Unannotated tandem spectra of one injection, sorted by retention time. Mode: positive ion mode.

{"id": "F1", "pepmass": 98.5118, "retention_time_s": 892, "MZ": [77.9988,86.0059,87.0038,90.9478,95.0115,96.0092,97.0108], "abundance": [8,6,100,7,7,83,6]}

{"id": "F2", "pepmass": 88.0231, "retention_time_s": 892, "MZ": [77.0015,77.9977,78.9987,81.9360,82.9816,85.0085,85.9699,86.0063], "abundance": [8,17,8,5,6,6,10,100]}

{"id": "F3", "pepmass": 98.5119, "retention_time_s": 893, "MZ": [77.9992,86.0065,87.0045,90.9469,95.0119,96.0092,97.0085], "abundance": [11,9,100,6,5,94,5]}

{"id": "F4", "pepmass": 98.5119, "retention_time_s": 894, "MZ": [77.9983,86.0065,87.0042,90.9465,95.0107,96.0090,97.0081], "abundance": [8,5,100,4,3,77,5]}

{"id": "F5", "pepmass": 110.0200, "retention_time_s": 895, "MZ": [77.9989,86.0068,87.0042,95.0129,96.0093,98.0139,99.0128,99.9475,105.0145,108.0177,110.0184], "abundance": [8,8,100,3,64,6,39,6,6,4,3]}

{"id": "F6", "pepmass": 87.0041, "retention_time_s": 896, "MZ": [77.5259,87.0053], "abundance": [13,100]}

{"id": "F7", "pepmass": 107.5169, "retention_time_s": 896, "MZ": [77.0047,79.0216,86.0072,87.0040,88.9513,90.9499,95.0084,96.0103,97.9526,97.9865,98.0134,99.0133,101.0226,105.9984], "abundance": [29,65,100,20,38,21,40,20,20,24,40,20,23,73]}

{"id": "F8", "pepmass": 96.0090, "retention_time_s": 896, "MZ": [79.0120,79.0232,81.0336,87.0026,90.9474,92.0434,94.0113], "abundance": [52,100,81,65,48,65,50]}

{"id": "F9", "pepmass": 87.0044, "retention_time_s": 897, "MZ": [74.9372,77.0000,77.9994,79.9419,82.9988,84.9597,85.0080,87.0044], "abundance": [1,1,10,1,1,8,1,100]}

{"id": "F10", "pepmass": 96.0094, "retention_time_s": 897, "MZ": [77.9983,86.0068,87.0042,90.9466,96.0095], "abundance": [8,45,100,8,55]}

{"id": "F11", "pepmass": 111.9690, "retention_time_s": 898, "MZ": [77.9990,87.0044,88.0042,90.9477,96.0096,97.0099,99.0128,99.9480,100.9435,105.0145,106.0144,108.9584], "abundance": [8,100,4,15,49,10,5,17,3,3,4,4]}

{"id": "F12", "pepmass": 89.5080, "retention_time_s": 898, "MZ": [77.9992,86.0071,87.0042,88.0043], "abundance": [7,5,100,5]}

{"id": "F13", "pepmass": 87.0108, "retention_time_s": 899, "MZ": [77.0014,78.0001,78.9983,81.9383,82.9977,84.9601], "abundance": [9,100,9,15,15,67]}

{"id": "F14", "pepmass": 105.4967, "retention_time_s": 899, "MZ": [85.9445,86.9860,87.0042,87.9074,88.0076,88.9528,90.0213,90.1155,90.9469,94.0123,96.0118,96.1183,97.0057,98.9665,99.0227,103.0161,103.1220], "abundance": [55,41,44,65,77,42,45,44,91,92,48,53,38,44,52,100,44]}

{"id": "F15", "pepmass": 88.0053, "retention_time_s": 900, "MZ": [74.9389,77.0003,77.9999,81.9369,82.9947,86.0068,88.0041], "abundance": [8,9,100,5,13,68,21]}

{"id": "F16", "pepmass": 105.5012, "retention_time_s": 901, "MZ": [78.0142,79.0217,87.9061,89.9651,90.9499,93.9567,94.0122,95.9503,97.0060,97.9483,97.9888,99.9432], "abundance": [29,95,27,32,32,27,48,32,84,33,100,33]}

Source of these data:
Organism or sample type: Mus musculus
MS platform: maXis
Preparation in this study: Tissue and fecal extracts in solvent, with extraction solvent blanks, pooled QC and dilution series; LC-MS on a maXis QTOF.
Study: CalTech murine model autism study
Keywords: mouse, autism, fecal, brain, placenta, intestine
